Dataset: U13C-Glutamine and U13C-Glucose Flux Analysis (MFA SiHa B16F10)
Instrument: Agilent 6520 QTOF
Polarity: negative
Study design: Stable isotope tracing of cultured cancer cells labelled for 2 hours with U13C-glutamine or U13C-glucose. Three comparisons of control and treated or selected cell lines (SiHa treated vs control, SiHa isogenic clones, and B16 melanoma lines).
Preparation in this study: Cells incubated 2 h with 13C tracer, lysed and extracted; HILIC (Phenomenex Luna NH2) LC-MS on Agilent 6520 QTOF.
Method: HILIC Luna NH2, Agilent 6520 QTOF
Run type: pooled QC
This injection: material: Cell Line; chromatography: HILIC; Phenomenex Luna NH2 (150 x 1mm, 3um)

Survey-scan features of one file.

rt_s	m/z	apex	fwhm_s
1686	191.022	1.5e3	36
1687	816.575	2.1e3	53
1687	317.894	1.6e3	127
1687	554.820	1.3e3	29
1688	380.907	3.8e3	286
1688	132.937	1.5e3	237
1688	358.994	1.4e3	80
1688	404.228	1.2e3	17
1688	120.038	1.2e3	8
1689	481.175	1.7e3	36
1689	400.863	1.7e3	83
1690	259.923	3.2e3	127
1690	502.838	1.6e3	54
1690	473.289	1.5e3	37
1690	788.543	1.4e3	69
1690	539.146	1.3e3	54
1690	157.124	1.3e3	22
1690	254.024	1.2e3	25
1691	577.820	3.1e3	122
1691	579.817	2.8e3	117
1691	202.056	1.4e3	28
1691	381.907	1.2e3	105
1692	210.926	3.6e3	34
1692	270.939	2.1e3	99
1692	501.841	2.0e3	125
1692	475.294	1.7e3	19
1692	439.114	1.4e3	13
1693	116.930	1.6e3	93
1693	256.959	1.2e3	13
1694	447.268	1.4e3	9
1695	477.840	2.6e3	78
1695	580.815	2.2e3	101
1695	168.964	1.6e3	20
1695	340.897	1.5e3	84
1695	273.010	1.2e3	51
1696	622.824	1.4e3	156
1696	320.889	1.4e3	45
1696	134.975	1.3e3	38
1697	276.929	1.4e3	7
1698	425.364	1.9e3	21
1699	404.232	1.3e3	11
1700	517.853	3.7e3	152
1700	448.263	1.4e3	67
1700	360.935	1.4e3	12
1700	547.192	1.2e3	20
1701	682.791	1.5e3	112
1701	439.116	1.3e3	16
1701	478.840	1.1e3	72
1702	297.030	1.8e3	85
1702	573.188	1.6e3	19
1703	585.342	3.8e3	21
1703	444.966	2.0e3	172
1703	435.973	1.7e3	122
1704	499.845	2.1e3	141
1704	157.123	1.5e3	30
1705	361.191	1.8e3	113
1705	249.025	1.5e3	6
1706	583.326	1.6e3	31
1706	842.590	1.5e3	63
1706	325.029	1.2e3	55
1707	613.347	1.3e3	10
1707	439.381	1.2e3	34
1707	719.187	1.1e3	22
1708	494.947	2.1e3	133
1708	469.230	2.0e3	5
1708	407.262	1.7e3	68
1708	150.939	1.4e3	20
1711	410.247	2.7e3	55
1711	265.006	2.7e3	78
1711	120.038	1.2e3	10
1712	356.001	2.2e3	70
1712	469.224	2.2e3	7
1713	284.270	1.2e3	16
1714	191.022	1.4e3	16
1714	460.971	1.3e3	61
1714	447.270	1.3e3	9
1715	393.291	3.1e3	51
1715	553.193	1.6e3	40
1715	202.055	1.4e3	43
1716	330.910	1.4e3	35
1717	367.245	3.1e3	40
1717	333.269	2.9e3	46
1717	195.908	2.2e3	45
1717	345.020	1.9e3	7
1717	379.909	1.7e3	159
1718	249.028	1.6e3	8
1718	538.947	1.6e3	59
1718	168.968	1.4e3	17
1718	377.190	1.2e3	37
1719	176.897	2.1e3	108
1719	407.265	1.4e3	9
1719	411.241	1.3e3	20
1720	573.189	2.2e3	35
1720	453.395	1.5e3	20
1720	227.202	1.5e3	186
1720	360.936	1.4e3	24
1721	502.838	1.4e3	71
1721	369.241	1.4e3	49
1721	489.299	1.2e3	6
1722	291.095	1.4e3	11
